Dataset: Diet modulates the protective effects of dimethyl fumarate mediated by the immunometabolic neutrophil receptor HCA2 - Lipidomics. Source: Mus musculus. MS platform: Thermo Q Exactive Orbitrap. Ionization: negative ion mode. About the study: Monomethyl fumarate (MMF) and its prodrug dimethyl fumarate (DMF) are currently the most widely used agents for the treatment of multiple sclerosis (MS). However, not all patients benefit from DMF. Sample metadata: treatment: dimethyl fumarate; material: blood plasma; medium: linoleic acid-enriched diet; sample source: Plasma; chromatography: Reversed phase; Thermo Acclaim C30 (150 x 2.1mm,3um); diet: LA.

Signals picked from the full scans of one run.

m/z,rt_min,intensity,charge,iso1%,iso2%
582.547,11.47,1.6e5,-,-,-
1727.154,11.47,1.3e5,-,-,-
789.615,11.53,7.6e5,-,-,-
762.568,11.53,7.5e5,1,48,-
869.611,11.53,7.2e5,-,-,-
1619.946,11.53,3.4e5,-,-,-
914.651,11.53,2.4e5,-,-,-
1734.187,11.58,8.3e5,1,84,-
792.580,11.58,6.8e5,1,43,-
1803.180,11.58,4.5e5,-,-,-
1528.132,11.58,4.5e5,1,78,51
1084.571,11.58,4.4e5,-,-,-
780.592,11.58,4.2e5,1,42,-
879.661,11.58,3.3e5,-,-,-
1596.124,11.58,2.1e5,-,-,-
1626.206,11.58,1.9e5,1,117,-
1784.203,11.64,6.9e5,1,99,72
1578.147,11.64,6.7e5,1,122,79
1711.191,11.64,6.5e5,-,-,-
1652.222,11.64,3.2e5,1,89,-
1779.178,11.64,3.1e5,-,-,-
1852.189,11.64,2.9e5,1,90,62
1722.188,11.64,2.1e5,1,130,-
2545.789,11.64,2.1e5,1,162,-
2665.785,11.64,2.1e5,-,-,-
962.607,11.64,2.1e5,-,-,-
1646.131,11.64,2.0e5,1,134,-
2614.771,11.64,2.0e5,-,-,-
2590.772,11.64,2.0e5,-,-,-
1480.889,11.64,1.9e5,1,78,-
897.598,11.64,1.8e5,-,-,-
728.561,11.64,1.7e5,-,-,-
1651.210,11.64,1.3e5,-,-,-
760.549,11.64,1.1e5,-,-,-
894.623,11.69,1.0e6,1,46,19
1654.207,11.69,7.3e5,1,94,85
2529.816,11.69,6.7e5,-,-,-
856.678,11.69,5.7e5,1,58,-
2571.799,11.69,5.6e5,1,155,-
724.530,11.69,5.4e5,1,34,-
2527.814,11.69,5.4e5,-,-,-
2478.800,11.69,4.6e5,1,226,-
2596.798,11.69,3.9e5,1,84,75
2467.802,11.69,3.3e5,1,60,-
1623.136,11.69,3.3e5,1,44,-
870.579,11.69,3.1e5,1,57,-
1676.223,11.69,3.0e5,1,76,85
1680.224,11.69,3.0e5,-,-,-
2442.800,11.69,2.9e5,-,-,-
2453.795,11.69,2.8e5,1,162,-
788.627,11.69,2.7e5,-,-,-
2521.786,11.69,2.4e5,1,105,81
1682.227,11.69,2.3e5,-,-,-
2534.777,11.69,2.1e5,-,-,-
1725.208,11.69,2.1e5,-,-,-
788.546,11.69,1.8e5,-,-,-
1600.190,11.69,1.7e5,1,80,-
1683.194,11.69,1.6e5,-,-,-
2537.788,11.69,1.3e5,-,-,-
2564.775,11.69,1.0e5,1,133,-
900.634,11.76,8.6e5,1,58,14
1828.188,11.76,7.5e5,1,93,70
846.580,11.76,7.1e5,-,-,-
1472.882,11.76,6.6e5,1,85,-
1698.187,11.76,3.9e5,1,99,-
848.581,11.76,3.3e5,1,46,-
800.565,11.76,3.1e5,-,-,-
2639.782,11.76,2.8e5,1,159,-
913.585,11.76,2.6e5,-,-,-
1701.200,11.76,2.2e5,-,-,-
797.531,11.76,2.0e5,-,-,-
2509.783,11.76,1.8e5,1,98,105
2707.759,11.76,1.5e5,1,138,98
1614.179,11.76,1.3e5,-,-,-
2603.765,11.76,1.3e5,-,-,-
2484.799,11.76,1.3e5,-,-,-
2659.755,11.76,9.7e4,1,105,-
1104.788,11.76,8.7e4,-,-,-
842.534,11.82,6.0e5,1,47,-
1586.150,11.82,5.7e5,1,130,68
886.580,11.82,5.0e5,1,56,-
938.611,11.82,4.5e5,1,52,-
841.650,11.82,4.3e5,1,70,-
2615.785,11.82,3.2e5,1,150,-
1896.176,11.82,2.6e5,1,103,62
2683.768,11.82,1.9e5,1,128,104
874.604,11.82,1.8e5,-,-,-
1726.181,11.82,1.8e5,1,97,86
1659.197,11.82,1.7e5,1,76,63
1766.177,11.82,1.7e5,1,103,61
986.567,11.82,1.4e5,-,-,-
1754.184,11.82,1.4e5,-,-,-
1686.198,11.82,1.3e5,-,-,-
970.585,11.82,1.0e5,-,-,-
2632.758,11.82,9.6e4,-,-,-
784.551,11.86,6.4e5,1,51,-
1470.870,11.86,2.5e5,1,85,-
954.568,11.86,1.7e5,-,-,-
2591.773,11.86,1.5e5,1,74,-
835.604,11.86,1.5e5,-,-,-
2457.772,11.86,1.5e5,-,-,-
2752.767,11.86,1.4e5,1,104,89
1650.204,11.86,1.2e5,-,-,-
1964.163,11.86,1.2e5,1,122,89
968.619,11.86,1.1e5,-,-,-
2578.771,11.86,1.1e5,1,97,-
1822.176,11.86,1.1e5,-,-,-
2710.769,11.86,9.7e4,-,-,-
1862.150,11.86,9.0e4,-,-,-
1834.166,11.86,7.9e4,1,138,-
2607.772,11.86,7.5e4,-,-,-
704.561,11.93,1.1e6,1,44,-
810.566,11.93,1.0e6,1,55,15
1872.175,11.93,6.2e5,1,99,67
1576.189,11.93,4.3e5,1,103,63
1712.187,11.93,3.1e5,1,71,34
914.566,11.93,3.0e5,1,50,34
1778.175,11.93,2.3e5,-,-,-
832.569,11.93,2.2e5,-,-,-
1780.178,11.93,2.0e5,-,-,-
405.190,11.93,1.6e5,-,-,-
909.641,11.93,1.3e5,-,-,-
1794.166,11.93,1.3e5,1,96,72
2415.787,11.93,1.3e5,-,-,-
900.553,11.93,1.2e5,-,-,-
853.579,11.93,1.2e5,-,-,-
1820.157,11.93,1.1e5,-,-,-
2413.801,11.93,9.4e4,-,-,-
1036.612,11.93,9.4e4,-,-,-
1914.150,11.93,8.5e4,1,106,-
2821.739,11.93,8.0e4,-,-,-
826.562,11.97,8.7e5,1,55,-
1602.205,11.97,8.3e5,1,97,53
804.638,11.97,5.0e5,-,-,-
1940.164,11.97,3.0e5,1,123,86
982.556,11.97,2.0e5,1,65,45
1748.210,11.97,1.6e5,1,97,-
1846.161,11.97,1.6e5,1,99,55
1724.215,11.97,1.5e5,-,-,-
941.593,11.97,1.5e5,-,-,-
863.568,11.97,1.4e5,-,-,-
1673.202,11.97,1.3e5,-,-,-
1741.185,11.97,1.2e5,-,-,-
2076.139,11.97,1.0e5,1,109,102
1152.562,11.97,9.9e4,-,-,-
1889.157,11.97,9.9e4,1,88,-
2552.773,11.97,9.2e4,-,-,-
1729.168,11.97,8.4e4,-,-,-
1466.875,12.02,1.0e6,1,74,35
936.597,12.02,5.0e5,1,56,-
808.585,12.02,3.0e5,1,60,-
1681.223,12.02,2.5e5,-,-,-
1006.600,12.02,2.1e5,-,-,-
815.633,12.02,1.9e5,-,-,-
1808.184,12.02,1.7e5,-,-,-
879.660,12.02,1.6e5,-,-,-
2008.151,12.02,1.5e5,1,120,109
1009.578,12.02,1.4e5,-,-,-
1817.196,12.02,1.2e5,1,112,-
1077.563,12.02,1.1e5,-,-,-
1054.559,12.02,1.1e5,-,-,-
1886.187,12.02,1.0e5,-,-,-
1884.175,12.02,9.0e4,-,-,-
1122.546,12.02,8.9e4,-,-,-
1629.227,12.02,8.9e4,-,-,-
1128.559,12.08,8.5e5,1,53,14
752.562,12.08,6.8e5,1,47,-
1196.547,12.08,4.5e5,1,57,21
926.570,12.08,3.4e5,1,57,25
859.588,12.08,2.8e5,1,29,-
786.614,12.08,2.5e5,1,48,-
1264.532,12.08,2.4e5,1,67,-
740.607,12.08,2.3e5,1,48,-
1004.583,12.08,2.2e5,1,60,-
674.515,12.08,2.1e5,-,-,-
1050.543,12.08,2.0e5,1,46,35
844.653,12.08,1.7e5,1,53,-
1074.589,12.08,1.7e5,1,78,-
905.679,12.08,1.4e5,-,-,-
1072.572,12.08,1.4e5,1,53,-
1142.577,12.08,1.3e5,-,-,-
798.647,12.08,1.3e5,-,-,-
780.560,12.08,1.3e5,-,-,-
362.167,12.08,9.2e4,-,-,-
1145.551,12.08,8.9e4,-,-,-
1140.564,12.08,8.8e4,-,-,-
1534.861,12.08,8.8e4,-,-,-
923.583,12.08,8.7e4,-,-,-
1210.565,12.08,8.5e4,-,-,-
1186.516,12.08,6.7e4,-,-,-
1930.141,12.08,5.9e4,-,-,-
901.585,12.13,3.3e5,-,-,-
994.557,12.13,1.8e5,1,90,-
1332.521,12.13,1.5e5,1,50,-
1062.543,12.13,1.3e5,-,-,-
1701.187,12.13,1.1e5,-,-,-
1035.560,12.13,1.1e5,-,-,-
1837.160,12.13,7.4e4,-,-,-
1119.531,12.13,6.7e4,-,-,-
957.572,12.18,9.3e5,1,57,-
1025.560,12.18,4.6e5,-,-,-
860.545,12.18,4.4e5,1,54,-
836.545,12.18,4.1e5,-,-,-
1093.548,12.18,3.1e5,-,-,-
772.633,12.18,2.5e5,1,49,-
928.534,12.18,1.9e5,1,66,-
756.593,12.18,1.8e5,1,46,-
1102.540,12.18,1.3e5,1,48,-
940.550,12.18,1.1e5,-,-,-
885.604,12.18,1.1e5,-,-,-
1400.507,12.18,8.9e4,-,-,-
1770.186,12.18,8.9e4,-,-,-
746.573,12.18,6.4e4,-,-,-
844.551,12.23,8.5e5,1,51,-
768.519,12.23,4.0e5,-,-,-
913.541,12.23,1.9e5,-,-,-
866.630,12.29,8.2e5,1,54,-
980.584,12.29,5.8e5,-,-,-
1048.573,12.29,4.0e5,-,-,-
738.511,12.29,3.5e5,-,-,-
956.678,12.29,3.0e5,-,-,-
1116.560,12.29,2.3e5,-,-,-
950.613,12.34,9.3e5,1,56,-
908.602,12.34,7.5e5,1,52,-
780.594,12.34,7.4e5,1,54,-
834.569,12.34,6.4e5,1,59,-
1018.602,12.34,3.8e5,1,51,-
786.567,12.34,3.4e5,-,-,-
886.522,12.34,3.2e5,-,-,-
855.663,12.34,2.5e5,-,-,-
1792.194,12.34,1.7e5,-,-,-
343.995,12.41,7.7e5,-,-,-
810.566,12.41,7.2e5,1,60,-
1656.220,12.41,7.0e5,1,92,52
1955.682,12.41,6.5e5,-,-,-
1562.152,12.41,6.5e5,-,-,-
822.604,12.41,6.2e5,1,56,-
1694.233,12.41,6.0e5,1,112,59
1955.183,12.41,5.7e5,1,77,27
1522.899,12.41,5.6e5,1,90,-
1481.086,12.41,5.0e5,1,88,-
1480.696,12.41,5.0e5,1,92,-
1616.864,12.41,4.9e5,1,110,49
873.597,12.41,4.6e5,-,-,-
764.527,12.41,4.4e5,-,-,-
1564.159,12.41,3.9e5,-,-,-
1652.224,12.41,3.9e5,1,108,53
293.176,12.41,3.7e5,-,-,-
1724.208,12.41,2.9e5,1,108,62
2280.494,12.41,2.5e5,1,156,-
2277.500,12.41,2.4e5,-,-,-
1583.374,12.41,2.3e5,-,-,-
1762.223,12.41,2.3e5,1,108,80
1721.213,12.41,2.0e5,-,-,-
1570.053,12.41,2.0e5,-,-,-
1570.554,12.41,1.8e5,-,-,-
325.184,12.41,1.7e5,-,-,-
315.042,12.41,1.6e5,-,-,-
1916.181,12.41,1.6e5,-,-,-
2349.480,12.41,1.4e5,1,120,-
1589.173,12.41,1.3e5,-,-,-
1921.687,12.46,9.9e5,1,45,-
1574.553,12.46,9.2e5,2,204,-
1609.046,12.46,9.1e5,1,78,-
1921.188,12.46,8.6e5,1,85,-
1609.550,12.46,8.3e5,1,53,-
1514.882,12.46,7.8e5,2,168,-
1804.189,12.46,7.7e5,1,107,74
900.635,12.46,6.1e5,1,51,-
2360.476,12.46,5.9e5,1,207,-
846.579,12.46,5.7e5,1,54,60
1643.044,12.46,5.3e5,1,51,-
1549.381,12.46,4.8e5,1,46,-
810.604,12.46,4.1e5,1,56,-
2481.817,12.46,4.0e5,-,-,-
1643.546,12.46,3.7e5,-,-,-
2549.804,12.46,3.1e5,-,-,-
1237.240,12.46,3.0e5,-,-,-
1203.247,12.46,2.6e5,-,-,-
370.224,12.46,2.6e5,-,-,-
1677.537,12.46,2.3e5,-,-,-
877.581,12.46,2.2e5,-,-,-
1237.740,12.46,2.0e5,-,-,-
1562.897,12.46,1.9e5,-,-,-
2428.456,12.46,1.9e5,1,182,-
1583.871,12.46,1.8e5,-,-,-
2048.843,12.46,1.7e5,-,-,-
1271.236,12.46,1.3e5,-,-,-
986.570,12.46,1.3e5,-,-,-
1464.895,12.53,7.8e5,1,75,-
994.592,12.53,3.9e5,-,-,-
1872.173,12.53,3.7e5,1,90,69
1562.560,12.53,2.8e5,1,45,-
1940.165,12.53,2.0e5,-,-,-
1597.048,12.53,1.7e5,-,-,-
1641.255,12.59,7.5e5,1,96,-
702.546,12.59,5.2e5,1,39,-
1712.197,12.65,4.3e5,1,117,-
2267.481,12.65,4.0e5,1,105,70
906.623,12.65,3.9e5,-,-,-
872.625,12.65,2.9e5,-,-,-
1781.192,12.65,2.5e5,1,100,-
610.542,12.70,9.9e5,-,-,-
1662.186,12.70,6.8e5,1,92,-
1685.238,12.70,4.2e5,-,-,-
820.613,12.70,3.3e5,-,-,-
1659.228,12.70,3.0e5,1,129,-
1550.553,12.70,2.7e5,2,95,-
1157.255,12.70,2.0e5,-,-,-
1633.223,12.70,1.8e5,-,-,-
1591.238,12.76,9.1e5,1,87,44
1617.255,12.76,9.0e5,1,81,-
1143.743,12.76,8.0e5,2,152,-
1931.849,12.76,7.6e5,1,116,-
799.604,12.76,4.4e5,-,-,-
2360.638,12.76,4.2e5,-,-,-
1572.038,12.76,4.1e5,2,111,-
778.578,12.76,3.9e5,-,-,-
2450.798,12.76,3.5e5,-,-,-
1584.937,12.76,3.4e5,1,91,-
1638.206,12.76,2.8e5,-,-,-
2434.833,12.83,1.1e6,1,78,37
849.594,12.83,6.7e5,1,48,-
1515.153,12.83,5.2e5,-,-,-
2381.792,12.83,4.3e5,1,187,-
267.764,12.83,3.8e5,-,-,-
894.618,12.83,3.6e5,-,-,-
772.528,12.83,3.6e5,-,-,-
1665.247,12.83,3.2e5,-,-,-
874.619,12.83,3.0e5,1,48,-
834.255,12.83,2.3e5,-,-,-
701.511,12.83,2.2e5,-,-,-
2503.818,12.83,1.9e5,-,-,-
2421.824,12.83,1.7e5,1,115,-
756.556,12.83,1.5e5,-,-,-
2492.799,12.83,1.4e5,-,-,-
2448.825,12.83,1.4e5,-,-,-
773.533,12.87,8.5e5,1,45,-
1634.232,12.87,7.7e5,1,112,52
1540.169,12.87,7.3e5,1,109,-
1610.186,12.87,5.9e5,1,86,73
832.738,12.87,5.6e5,2,82,-
267.652,12.87,4.8e5,-,-,-
831.987,12.87,3.7e5,-,-,-
794.567,12.87,3.6e5,-,-,-
267.541,12.87,3.5e5,3,63,-
1487.899,12.87,3.3e5,-,-,-
962.568,12.87,3.0e5,-,-,-
281.248,12.87,2.6e5,-,-,-
840.573,12.87,2.1e5,-,-,-
405.306,12.87,2.0e5,-,-,-
2490.814,12.87,2.0e5,-,-,-
1131.601,12.87,2.0e5,-,-,-
2397.776,12.87,1.9e5,1,124,-
405.055,12.87,1.7e5,2,61,-
1750.172,12.87,1.6e5,1,88,-
820.549,12.87,1.6e5,-,-,-
275.206,12.87,1.4e5,-,-,-
275.317,12.87,1.2e5,-,-,-
275.094,12.87,9.0e4,3,83,-
275.199,12.87,9.0e4,-,-,-
971.665,12.93,8.6e5,1,74,-
914.613,12.93,5.8e5,1,76,-
1251.791,12.93,5.2e5,-,-,-
869.673,12.93,3.8e5,-,-,-
836.582,12.93,3.8e5,1,39,-
1702.217,12.93,3.1e5,1,114,-
899.687,12.93,2.2e5,-,-,-
1637.208,12.93,2.1e5,-,-,-
1678.168,12.93,1.9e5,1,120,109
2543.782,12.98,7.8e5,1,150,-
2498.848,12.98,5.4e5,1,137,-
1237.818,12.98,3.4e5,1,63,-
2566.845,12.98,2.6e5,1,152,-
2569.826,12.98,2.0e5,1,82,57
1779.244,13.03,4.7e5,1,116,51
2611.769,13.03,4.1e5,1,178,-
890.568,13.03,3.2e5,1,55,51
810.567,13.03,2.8e5,-,-,-
2679.756,13.03,2.6e5,-,-,-
2635.823,13.03,1.8e5,1,85,57
1770.206,13.03,1.7e5,1,91,-
1030.555,13.03,1.7e5,-,-,-
1839.194,13.03,1.3e5,-,-,-
2682.769,13.03,1.3e5,-,-,-
1080.779,13.03,1.3e5,-,-,-
2703.803,13.03,1.0e5,-,-,-
1892.160,13.09,5.8e5,1,113,63
908.639,13.09,5.5e5,1,65,-
991.635,13.09,4.9e5,1,67,18
1960.145,13.09,3.6e5,1,100,59
982.598,13.09,3.2e5,-,-,-
1847.229,13.09,2.2e5,1,121,57
2028.137,13.09,1.8e5,1,100,-
828.579,13.09,1.6e5,1,51,-
1773.175,13.09,1.5e5,-,-,-
1746.156,13.09,1.4e5,-,-,-
1916.222,13.09,1.3e5,-,-,-
1012.611,13.09,1.3e5,-,-,-
1841.164,13.09,1.2e5,1,91,-
